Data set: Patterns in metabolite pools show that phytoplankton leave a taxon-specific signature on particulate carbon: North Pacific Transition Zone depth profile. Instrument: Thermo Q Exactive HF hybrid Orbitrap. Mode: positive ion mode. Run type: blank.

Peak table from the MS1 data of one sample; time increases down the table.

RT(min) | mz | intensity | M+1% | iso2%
0.07 | 138.103 | 1.7e5 | - | -
0.07 | 124.040 | 1.4e5 | - | -
0.07 | 122.060 | 1.3e5 | - | -
0.07 | 115.051 | 1.3e5 | - | -
0.07 | 60.056 | 1.1e5 | - | -
0.07 | 90.056 | 1.0e5 | - | -
0.09 | 133.097 | 2.3e5 | - | -
0.09 | 146.093 | 2.1e5 | - | -
0.09 | 155.082 | 1.8e5 | - | -
0.09 | 146.081 | 1.5e5 | - | -
0.09 | 127.050 | 1.5e5 | - | -
0.09 | 167.082 | 1.5e5 | - | -
0.09 | 128.107 | 1.5e5 | - | -
0.09 | 158.081 | 1.4e5 | - | -
0.09 | 199.108 | 1.4e5 | - | -
0.09 | 174.113 | 1.3e5 | - | -
0.09 | 183.113 | 1.3e5 | - | -
0.09 | 153.102 | 1.3e5 | - | -
0.09 | 126.055 | 1.3e5 | - | -
0.09 | 142.086 | 1.3e5 | - | -
0.09 | 144.102 | 1.2e5 | - | -
0.09 | 156.102 | 1.2e5 | - | -
0.09 | 154.086 | 1.2e5 | - | -
0.09 | 173.129 | 9.9e4 | - | -
0.09 | 186.149 | 7.2e4 | - | -
0.10 | 134.118 | 2.0e5 | - | -
0.10 | 158.986 | 1.5e5 | - | -
0.10 | 128.144 | 1.4e5 | - | -
0.10 | 140.071 | 1.3e5 | - | -
0.10 | 117.139 | 1.3e5 | - | -
0.10 | 169.134 | 1.1e5 | - | -
0.10 | 185.092 | 8.3e4 | - | -
0.10 | 226.074 | 7.7e4 | - | -
0.10 | 211.108 | 7.7e4 | - | -
0.10 | 304.176 | 5.1e4 | - | -
0.12 | 96.045 | 2.2e5 | - | -
0.12 | 124.076 | 2.0e5 | - | -
0.12 | 146.118 | 1.9e5 | - | -
0.12 | 104.107 | 1.8e5 | - | -
0.12 | 289.249 | 1.7e5 | - | -
0.12 | 130.123 | 1.6e5 | - | -
0.12 | 152.071 | 1.3e5 | - | -
0.12 | 180.102 | 1.0e5 | - | -
0.12 | 180.045 | 9.5e4 | - | -
0.12 | 188.128 | 8.3e4 | - | -
0.12 | 136.076 | 7.5e4 | - | -
0.12 | 150.091 | 6.5e4 | - | -
0.12 | 519.143 | 5.8e4 | - | -
0.12 | 274.165 | 5.1e4 | - | -
0.12 | 246.134 | 4.5e4 | - | -
0.16 | 179.043 | 1.2e5 | - | -
0.16 | 456.307 | 9.6e4 | - | -
0.16 | 204.056 | 7.9e4 | - | -
0.16 | 145.108 | 7.8e4 | - | -
0.16 | 429.024 | 6.0e4 | - | -
0.18 | 89.108 | 2.2e5 | - | -
0.18 | 271.144 | 1.0e5 | - | -
0.18 | 427.026 | 9.7e4 | - | -
0.18 | 398.218 | 5.5e4 | - | -
0.18 | 176.025 | 4.3e4 | - | -
0.18 | 146.998 | 4.2e4 | - | -
0.18 | 194.989 | 4.1e4 | - | -
0.18 | 443.096 | 3.6e4 | - | -
0.19 | 339.264 | 1.1e5 | - | -
0.19 | 398.265 | 9.5e4 | 25 | -
0.19 | 380.174 | 8.8e4 | - | -
0.19 | 465.260 | 7.2e4 | - | -
0.19 | 336.148 | 7.2e4 | - | -
0.19 | 309.041 | 5.8e4 | - | -
0.19 | 433.255 | 5.8e4 | - | -
0.19 | 396.169 | 4.7e4 | - | -
0.19 | 382.222 | 3.3e4 | - | -
0.19 | 192.989 | 3.3e4 | - | -
0.21 | 239.944 | 1.5e5 | - | -
0.21 | 520.355 | 1.0e5 | 41 | -
0.21 | 449.265 | 8.8e4 | - | -
0.21 | 338.093 | 5.6e4 | - | -
0.21 | 389.207 | 5.0e4 | - | -
0.21 | 451.280 | 4.3e4 | - | -
0.21 | 460.269 | 3.3e4 | - | -
0.22 | 237.946 | 1.7e5 | - | -
0.22 | 403.025 | 7.6e4 | - | -
0.22 | 430.036 | 6.8e4 | - | -
0.22 | 241.943 | 3.9e4 | - | -
0.22 | 432.035 | 3.4e4 | - | -
0.22 | 364.197 | 3.4e4 | - | -
0.24 | 384.978 | 1.5e5 | - | -
0.24 | 181.014 | 1.2e5 | - | -
0.24 | 358.234 | 1.0e5 | - | -
0.24 | 122.097 | 9.1e4 | - | -
0.24 | 302.223 | 8.0e4 | - | -
0.24 | 286.212 | 7.6e4 | - | -
0.24 | 288.207 | 7.6e4 | - | -
0.24 | 386.976 | 7.5e4 | - | -
0.24 | 194.997 | 7.5e4 | - | -
0.24 | 422.184 | 5.9e4 | - | -
0.24 | 183.010 | 5.7e4 | - | -
0.24 | 273.254 | 3.8e4 | - | -
0.24 | 405.023 | 3.4e4 | - | -
0.24 | 198.017 | 3.4e4 | - | -
0.24 | 93.045 | 3.3e4 | - | -
0.24 | 271.166 | 3.2e4 | - | -
0.25 | 108.081 | 2.3e5 | - | -
0.25 | 285.181 | 1.8e5 | - | -
0.25 | 357.968 | 1.8e5 | - | -
0.25 | 381.238 | 1.3e5 | 25 | -
0.25 | 400.992 | 1.3e5 | - | -
0.25 | 106.066 | 1.3e5 | - | -
0.25 | 149.117 | 1.3e5 | - | -
0.25 | 383.400 | 1.1e5 | 36 | -
0.25 | 359.966 | 7.5e4 | - | -
0.25 | 323.269 | 7.0e4 | - | -
0.25 | 339.921 | 6.6e4 | - | -
0.25 | 186.953 | 4.5e4 | - | -
0.25 | 208.154 | 3.4e4 | - | -
0.25 | 310.061 | 3.3e4 | - | -
0.25 | 341.919 | 3.1e4 | - | -
0.27 | 256.300 | 4.4e4 | - | -
0.27 | 158.097 | 3.7e4 | - | -
0.27 | 132.077 | 3.4e4 | - | -
0.27 | 183.113 | 3.1e4 | - | -
0.29 | 273.181 | 4.1e4 | - | -
0.30 | 327.337 | 5.6e4 | - | -
0.30 | 211.300 | 3.1e4 | - | -
0.32 | 209.013 | 1.0e5 | - | -
0.32 | 130.065 | 8.3e4 | - | -
0.32 | 394.189 | 7.1e4 | - | -
0.32 | 133.105 | 4.1e4 | - | -
0.32 | 181.997 | 3.9e4 | - | -
0.32 | 180.159 | 3.8e4 | - | -
0.33 | 191.128 | 8.0e4 | - | -
0.33 | 323.174 | 5.5e4 | - | -
0.33 | 120.081 | 4.2e4 | - | -
0.33 | 156.138 | 4.0e4 | - | -
0.33 | 280.169 | 3.7e4 | - | -
0.33 | 358.201 | 3.1e4 | - | -
0.35 | 436.342 | 3.5e4 | - | -
0.35 | 272.150 | 3.3e4 | - | -
0.35 | 444.969 | 3.2e4 | - | -
0.36 | 382.201 | 6.2e4 | - | -
0.36 | 136.112 | 4.8e4 | - | -
0.36 | 110.080 | 3.8e4 | - | -
0.36 | 353.353 | 3.2e4 | - | -
0.38 | 536.166 | 5.0e4 | - | -
0.38 | 166.144 | 4.6e4 | - | -
0.38 | 170.129 | 3.6e4 | - | -
0.46 | 138.091 | 3.7e4 | - | -
0.46 | 150.128 | 3.6e4 | - | -
0.52 | 106.053 | 4.1e4 | - | -
0.52 | 179.126 | 4.0e4 | - | -
0.52 | 208.108 | 3.9e4 | - | -
0.53 | 199.181 | 4.0e4 | - | -
0.55 | 176.082 | 4.8e4 | - | -
0.55 | 152.118 | 3.3e4 | - | -
0.56 | 105.043 | 6.5e4 | - | -
0.56 | 368.822 | 5.5e4 | - | -
0.56 | 445.667 | 3.9e4 | - | -
0.56 | 262.144 | 3.1e4 | - | -
0.58 | 164.118 | 4.3e4 | - | -
0.58 | 442.969 | 3.3e4 | - | -
0.59 | 199.049 | 4.8e4 | - | -
0.61 | 149.060 | 3.1e4 | - | -
0.62 | 221.129 | 3.7e4 | - | -
0.62 | 177.055 | 3.5e4 | - | -
0.67 | 213.094 | 1.3e5 | - | -
0.67 | 152.128 | 5.3e4 | - | -
0.67 | 211.300 | 3.6e4 | - | -
0.67 | 336.326 | 3.5e4 | - | -
0.70 | 150.113 | 4.6e4 | - | -
0.70 | 177.077 | 3.5e4 | - | -
0.70 | 256.166 | 3.5e4 | - | -
0.70 | 183.161 | 3.4e4 | - | -
0.73 | 89.116 | 1.9e5 | - | -
0.73 | 219.124 | 4.0e4 | - | -
0.73 | 244.264 | 3.7e4 | - | -
0.73 | 100.059 | 3.5e4 | - | -
0.75 | 204.113 | 3.6e4 | - | -
0.75 | 340.123 | 3.3e4 | - | -
0.76 | 147.113 | 3.9e4 | - | -
0.76 | 156.138 | 3.4e4 | - | -
0.78 | 193.144 | 3.4e4 | - | -
0.78 | 155.107 | 3.1e4 | - | -
0.78 | 176.093 | 3.1e4 | - | -
0.79 | 163.087 | 4.4e4 | - | -
0.81 | 272.970 | 6.7e4 | - | -
0.81 | 315.043 | 4.6e4 | - | -
0.84 | 166.109 | 4.3e4 | - | -
0.84 | 183.113 | 3.1e4 | - | -
0.85 | 170.129 | 3.9e4 | - | -
0.87 | 272.150 | 3.9e4 | - | -
0.87 | 194.093 | 3.7e4 | - | -
0.87 | 174.103 | 3.3e4 | - | -
0.94 | 128.954 | 5.1e4 | - | -
0.96 | 456.156 | 3.9e4 | - | -
0.96 | 158.081 | 3.1e4 | - | -
0.98 | 213.094 | 1.3e5 | - | -
0.98 | 256.059 | 5.4e4 | - | -
0.98 | 329.280 | 4.4e4 | - | -
0.98 | 88.051 | 4.3e4 | - | -
0.98 | 107.086 | 3.7e4 | - | -
